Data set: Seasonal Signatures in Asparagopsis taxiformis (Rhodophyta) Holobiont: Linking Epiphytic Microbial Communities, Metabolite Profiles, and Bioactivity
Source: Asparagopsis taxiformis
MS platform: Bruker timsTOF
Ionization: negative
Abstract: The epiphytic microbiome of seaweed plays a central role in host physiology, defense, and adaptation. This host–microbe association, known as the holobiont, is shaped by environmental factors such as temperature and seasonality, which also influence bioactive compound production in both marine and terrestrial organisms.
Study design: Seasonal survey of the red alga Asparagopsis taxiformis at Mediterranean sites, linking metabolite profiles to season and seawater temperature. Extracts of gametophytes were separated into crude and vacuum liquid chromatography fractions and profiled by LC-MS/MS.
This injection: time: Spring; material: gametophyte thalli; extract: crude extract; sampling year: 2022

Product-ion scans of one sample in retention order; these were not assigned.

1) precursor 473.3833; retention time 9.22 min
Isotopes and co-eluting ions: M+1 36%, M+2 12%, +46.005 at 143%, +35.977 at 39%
473.387 999

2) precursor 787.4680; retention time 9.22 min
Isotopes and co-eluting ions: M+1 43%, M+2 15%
126.905 655
699.537 111
785.455 182
785.664 122
787.465 999

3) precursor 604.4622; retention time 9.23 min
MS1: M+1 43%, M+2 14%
126.906 999
604.463 968

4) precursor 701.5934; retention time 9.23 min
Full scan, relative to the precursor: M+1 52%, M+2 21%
124.990 54
126.905 214
312.290 593
313.292 127
476.276 84
477.282 54
496.287 53
516.294 114
517.283 84
641.570 999
642.574 787
643.579 225
655.418 85
656.426 127

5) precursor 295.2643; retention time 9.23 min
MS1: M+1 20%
240.910 330
295.264 999

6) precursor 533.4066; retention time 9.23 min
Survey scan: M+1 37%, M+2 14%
126.906 526
213.185 48
473.385 999
474.388 290
475.387 54

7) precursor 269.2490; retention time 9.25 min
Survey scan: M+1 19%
269.249 999

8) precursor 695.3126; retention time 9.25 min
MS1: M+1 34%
126.905 879
193.016 370
693.419 470
695.312 999

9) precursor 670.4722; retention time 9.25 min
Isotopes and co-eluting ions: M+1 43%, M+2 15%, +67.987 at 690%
126.905 999
282.281 111
284.256 207
292.982 91
428.237 91
446.279 116
670.471 568

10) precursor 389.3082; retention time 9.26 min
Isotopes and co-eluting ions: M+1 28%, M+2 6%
329.290 999

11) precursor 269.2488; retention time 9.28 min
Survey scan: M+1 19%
251.237 30
269.249 999

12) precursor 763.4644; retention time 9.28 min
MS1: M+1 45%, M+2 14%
126.905 112
136.891 27
161.101 31
251.203 35
511.248 24
529.253 43
699.930 25
761.452 32
763.465 999

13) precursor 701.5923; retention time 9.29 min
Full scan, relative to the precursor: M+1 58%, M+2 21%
126.904 164
305.002 51
312.291 469
313.296 83
369.295 43
457.269 43
496.283 75
641.573 999
642.578 444
643.579 89
655.420 75

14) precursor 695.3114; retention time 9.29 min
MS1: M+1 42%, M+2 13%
126.904 999
695.315 800

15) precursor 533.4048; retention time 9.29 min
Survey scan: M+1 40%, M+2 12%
126.905 420
194.894 58
473.386 999
474.390 377
475.391 69

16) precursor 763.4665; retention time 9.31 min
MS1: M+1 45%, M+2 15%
126.905 33
162.101 10
251.206 12
529.247 13
530.249 10
761.454 11
763.467 999

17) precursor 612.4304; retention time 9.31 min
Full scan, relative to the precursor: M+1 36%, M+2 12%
126.906 36
281.249 878
282.250 285
283.265 39
533.349 134
534.355 87
535.350 43
612.432 999

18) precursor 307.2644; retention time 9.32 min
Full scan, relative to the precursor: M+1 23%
220.082 46
307.264 999

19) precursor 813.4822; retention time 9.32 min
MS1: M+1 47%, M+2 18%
126.905 874
290.775 94
813.483 999

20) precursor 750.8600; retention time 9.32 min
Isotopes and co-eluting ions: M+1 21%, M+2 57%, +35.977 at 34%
126.905 999

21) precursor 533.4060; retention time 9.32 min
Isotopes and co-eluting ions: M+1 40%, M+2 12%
124.991 77
126.906 503
387.277 80
469.233 50
473.385 999
474.386 788
475.385 122

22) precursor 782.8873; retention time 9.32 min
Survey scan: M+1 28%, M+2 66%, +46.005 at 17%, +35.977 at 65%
126.904 999
288.778 71
288.786 75
307.264 193
473.380 59

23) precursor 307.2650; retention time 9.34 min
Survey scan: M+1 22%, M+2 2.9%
290.167 30
307.265 999

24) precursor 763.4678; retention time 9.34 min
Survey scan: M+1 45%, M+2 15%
126.906 50
161.097 27
225.007 25
763.467 999

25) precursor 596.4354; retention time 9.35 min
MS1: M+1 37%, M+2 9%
269.249 21
533.351 45
534.350 50
596.436 999

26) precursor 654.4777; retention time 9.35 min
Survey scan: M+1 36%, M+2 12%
126.906 150
654.478 999

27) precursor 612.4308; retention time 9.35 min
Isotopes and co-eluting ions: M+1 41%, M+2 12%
126.906 193
255.234 57
281.249 944
282.251 241
533.352 273
534.357 162
612.432 999

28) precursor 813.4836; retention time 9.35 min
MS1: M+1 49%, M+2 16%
126.905 359
811.456 120
813.481 999

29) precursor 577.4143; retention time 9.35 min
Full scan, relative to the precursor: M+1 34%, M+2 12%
126.906 288
229.181 104
243.196 999
244.201 147
257.213 188
310.240 51
333.212 63
334.212 90
575.454 67
577.413 189

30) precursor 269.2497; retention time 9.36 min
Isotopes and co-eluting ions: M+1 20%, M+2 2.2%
269.248 999

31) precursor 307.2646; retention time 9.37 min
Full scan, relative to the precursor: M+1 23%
307.264 999

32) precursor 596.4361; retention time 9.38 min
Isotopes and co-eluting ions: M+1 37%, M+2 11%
126.999 26
242.221 20
269.249 24
532.367 22
533.352 84
534.355 36
536.359 20
594.874 28
596.435 999

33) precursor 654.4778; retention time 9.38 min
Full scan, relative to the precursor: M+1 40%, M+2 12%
126.905 184
312.289 37
385.260 37
464.259 34
654.476 999

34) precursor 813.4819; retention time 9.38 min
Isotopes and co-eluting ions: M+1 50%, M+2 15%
126.905 696
132.902 143
255.235 161
813.479 999

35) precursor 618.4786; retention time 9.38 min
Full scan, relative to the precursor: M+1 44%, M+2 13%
126.905 688
363.184 178
364.188 145
531.368 147
531.385 75
532.372 145
533.376 126
601.451 397
602.393 80
602.454 141
618.478 999

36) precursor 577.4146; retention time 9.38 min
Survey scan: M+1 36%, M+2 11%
126.905 251
197.188 67
229.179 61
243.197 999
244.200 147
257.210 118
269.246 74
270.255 72
333.210 113
347.232 60
575.444 60
577.418 293

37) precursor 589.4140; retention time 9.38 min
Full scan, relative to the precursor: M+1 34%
126.905 563
239.203 279
255.197 984
255.237 130
256.203 112
257.214 397
281.253 327
349.196 160
349.206 248
533.346 185
589.413 999

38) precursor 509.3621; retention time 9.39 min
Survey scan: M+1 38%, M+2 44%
126.904 999

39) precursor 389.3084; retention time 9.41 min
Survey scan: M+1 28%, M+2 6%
329.291 999

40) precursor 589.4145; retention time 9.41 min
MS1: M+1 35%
112.986 216
126.905 999
239.202 202
255.187 158
255.198 699
255.234 141
256.237 268
349.202 423
350.202 124
582.176 109
589.414 872

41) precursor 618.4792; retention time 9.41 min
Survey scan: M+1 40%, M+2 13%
126.905 999
363.183 243
531.366 165
531.374 153
532.361 165
532.377 210
601.453 309
602.447 104
603.444 80
616.464 80
618.477 270

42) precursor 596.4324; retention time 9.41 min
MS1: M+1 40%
126.903 93
161.099 82
267.233 52
532.380 61
533.350 167
534.356 67
596.435 999

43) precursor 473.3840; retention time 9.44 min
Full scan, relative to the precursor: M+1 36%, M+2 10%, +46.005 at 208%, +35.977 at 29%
219.089 131
473.389 999

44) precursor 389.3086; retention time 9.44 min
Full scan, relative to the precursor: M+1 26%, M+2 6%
329.285 999

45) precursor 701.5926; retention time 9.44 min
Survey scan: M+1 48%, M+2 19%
126.905 64
312.278 41
312.293 145
641.574 999
642.576 559
643.572 141
655.421 72

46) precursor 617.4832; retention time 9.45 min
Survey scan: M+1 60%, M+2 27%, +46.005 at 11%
126.905 999
363.189 405
531.372 307
532.374 163
601.455 330
602.454 161
603.452 148
617.479 125

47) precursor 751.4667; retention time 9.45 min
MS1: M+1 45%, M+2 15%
126.905 999
290.773 50
751.467 240

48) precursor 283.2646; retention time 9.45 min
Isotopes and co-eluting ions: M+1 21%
221.069 166
283.265 999

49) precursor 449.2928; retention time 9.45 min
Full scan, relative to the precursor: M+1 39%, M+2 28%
363.185 999
364.191 277
365.183 210
405.289 258
433.264 868
434.264 438

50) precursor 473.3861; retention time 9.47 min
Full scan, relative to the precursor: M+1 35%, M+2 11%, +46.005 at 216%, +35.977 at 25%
473.289 122
473.386 999

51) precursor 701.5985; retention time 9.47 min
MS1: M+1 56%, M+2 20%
126.905 42
312.292 166
496.285 58
641.572 999
642.537 53
642.576 652
643.576 197

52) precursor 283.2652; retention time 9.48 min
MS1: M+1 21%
282.258 318
283.263 999

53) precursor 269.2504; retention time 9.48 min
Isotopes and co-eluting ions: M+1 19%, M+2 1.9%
225.217 41
269.248 999

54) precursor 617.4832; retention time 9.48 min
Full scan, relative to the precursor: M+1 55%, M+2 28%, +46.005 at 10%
122.976 144
126.905 999
363.183 238
364.184 52
531.370 85
532.371 143
601.450 182
602.459 41
617.484 58

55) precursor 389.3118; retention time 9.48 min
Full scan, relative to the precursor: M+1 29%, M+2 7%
329.285 999

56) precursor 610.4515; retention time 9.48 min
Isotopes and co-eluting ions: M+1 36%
126.905 102
281.249 999
282.254 99
533.351 284
534.350 89
593.319 61
610.451 464

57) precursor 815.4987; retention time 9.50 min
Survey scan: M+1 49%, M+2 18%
126.905 108
813.485 52
815.499 999

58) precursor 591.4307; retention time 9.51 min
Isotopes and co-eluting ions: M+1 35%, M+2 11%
126.905 999
257.213 979
258.211 63
258.215 61
333.211 101
334.208 44
349.208 55
533.355 46
534.366 42
591.433 212

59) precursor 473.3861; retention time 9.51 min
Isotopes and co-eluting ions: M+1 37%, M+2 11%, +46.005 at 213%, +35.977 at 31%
457.347 149
473.385 999

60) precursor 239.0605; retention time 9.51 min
134.956 468
221.067 999
223.024 833

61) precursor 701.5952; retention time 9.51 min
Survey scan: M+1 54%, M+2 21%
312.292 130
313.294 43
641.572 999
642.577 463
643.578 123

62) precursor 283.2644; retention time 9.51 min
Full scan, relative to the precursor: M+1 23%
282.251 347
283.266 999

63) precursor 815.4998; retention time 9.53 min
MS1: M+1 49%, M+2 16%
126.905 641
281.245 120
812.801 59
815.495 999

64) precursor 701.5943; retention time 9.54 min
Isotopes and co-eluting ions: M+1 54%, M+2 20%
312.292 138
496.284 41
641.573 999
642.576 420
643.577 130

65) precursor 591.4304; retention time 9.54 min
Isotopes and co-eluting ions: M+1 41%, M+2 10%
126.905 999
161.102 197
241.217 132
243.199 118
257.213 967
258.215 183
333.204 75
333.215 75
349.207 215
350.211 83
533.354 115
534.353 68
589.402 60
591.434 396

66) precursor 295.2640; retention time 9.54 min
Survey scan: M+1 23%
295.265 999

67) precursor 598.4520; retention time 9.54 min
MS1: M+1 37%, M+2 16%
126.906 173
269.247 500
270.255 75
362.101 71
429.521 98
533.352 514
534.353 163
535.338 117
596.437 194
598.450 999

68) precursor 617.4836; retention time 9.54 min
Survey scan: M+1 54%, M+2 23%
122.976 282
126.906 999
363.184 256
364.185 108
531.372 277
532.355 86
532.372 70
601.451 389
602.451 153
617.480 107

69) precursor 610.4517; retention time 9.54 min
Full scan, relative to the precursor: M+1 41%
126.905 116
281.248 999
282.258 73
305.198 97
531.365 75
533.356 358
534.356 152
593.320 71
610.451 564

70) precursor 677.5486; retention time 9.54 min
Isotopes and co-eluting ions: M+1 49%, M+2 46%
126.905 999

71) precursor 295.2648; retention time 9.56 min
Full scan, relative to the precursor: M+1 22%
189.136 30
295.264 999

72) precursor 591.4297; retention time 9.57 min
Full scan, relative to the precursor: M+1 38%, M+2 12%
126.905 744
161.101 416
241.218 315
243.197 111
257.214 583
258.216 260
333.203 106
349.205 665
533.356 223
591.432 999

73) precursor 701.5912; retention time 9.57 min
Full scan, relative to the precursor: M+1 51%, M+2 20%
126.905 97
312.292 113
641.574 999
642.579 508
643.574 180

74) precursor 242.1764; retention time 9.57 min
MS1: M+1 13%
225.151 999
242.179 886

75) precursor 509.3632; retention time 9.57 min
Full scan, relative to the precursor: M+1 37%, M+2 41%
126.906 999
363.189 649

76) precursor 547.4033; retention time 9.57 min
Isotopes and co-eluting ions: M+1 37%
213.187 844
227.200 999
547.398 607

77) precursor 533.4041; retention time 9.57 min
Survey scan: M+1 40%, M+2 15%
126.904 185
473.386 999
474.386 434
475.380 66
475.392 79

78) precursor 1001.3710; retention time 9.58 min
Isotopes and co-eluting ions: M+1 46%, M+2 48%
1001.373 999

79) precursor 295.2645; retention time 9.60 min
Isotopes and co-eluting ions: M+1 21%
295.264 999

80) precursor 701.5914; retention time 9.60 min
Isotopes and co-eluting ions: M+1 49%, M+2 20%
312.291 123
641.572 999
642.576 370
643.572 118

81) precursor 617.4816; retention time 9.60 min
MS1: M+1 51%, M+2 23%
126.905 581
363.184 750
364.188 244
531.375 999
532.373 286
601.450 915
602.450 380
603.448 295
617.482 581

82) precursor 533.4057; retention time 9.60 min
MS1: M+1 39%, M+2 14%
473.385 999
474.388 400
475.387 46

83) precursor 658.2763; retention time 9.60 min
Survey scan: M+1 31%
126.904 999
221.153 201
284.256 201

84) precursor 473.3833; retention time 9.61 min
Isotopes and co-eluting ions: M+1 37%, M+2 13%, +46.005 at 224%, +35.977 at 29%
387.275 185
473.387 999

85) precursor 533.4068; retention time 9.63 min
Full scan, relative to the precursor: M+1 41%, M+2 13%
126.906 68
473.385 999
474.388 324
475.386 89

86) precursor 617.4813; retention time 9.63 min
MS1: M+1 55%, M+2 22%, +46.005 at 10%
122.976 413
126.905 740
363.183 970
364.190 234
467.231 169
531.365 650
532.371 302
533.349 133
533.384 190
601.452 999
602.460 402
603.461 248
617.480 316

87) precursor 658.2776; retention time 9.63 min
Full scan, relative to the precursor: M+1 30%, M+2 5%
126.906 999
285.263 275
343.033 290

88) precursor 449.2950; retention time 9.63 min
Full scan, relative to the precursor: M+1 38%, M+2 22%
363.185 999
364.188 338
365.180 324
381.195 164
433.264 765
434.267 297

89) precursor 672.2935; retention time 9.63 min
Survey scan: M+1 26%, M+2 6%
126.905 599
284.258 999
285.265 252
448.239 256
449.247 173
536.351 169

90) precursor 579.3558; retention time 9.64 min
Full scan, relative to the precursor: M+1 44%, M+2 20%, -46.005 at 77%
533.355 999
534.350 848

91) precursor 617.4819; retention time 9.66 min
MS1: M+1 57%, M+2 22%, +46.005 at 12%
122.975 289
126.906 461
363.185 897
364.187 159
531.373 999
532.378 487
601.449 668
602.450 328
603.452 110
617.485 447
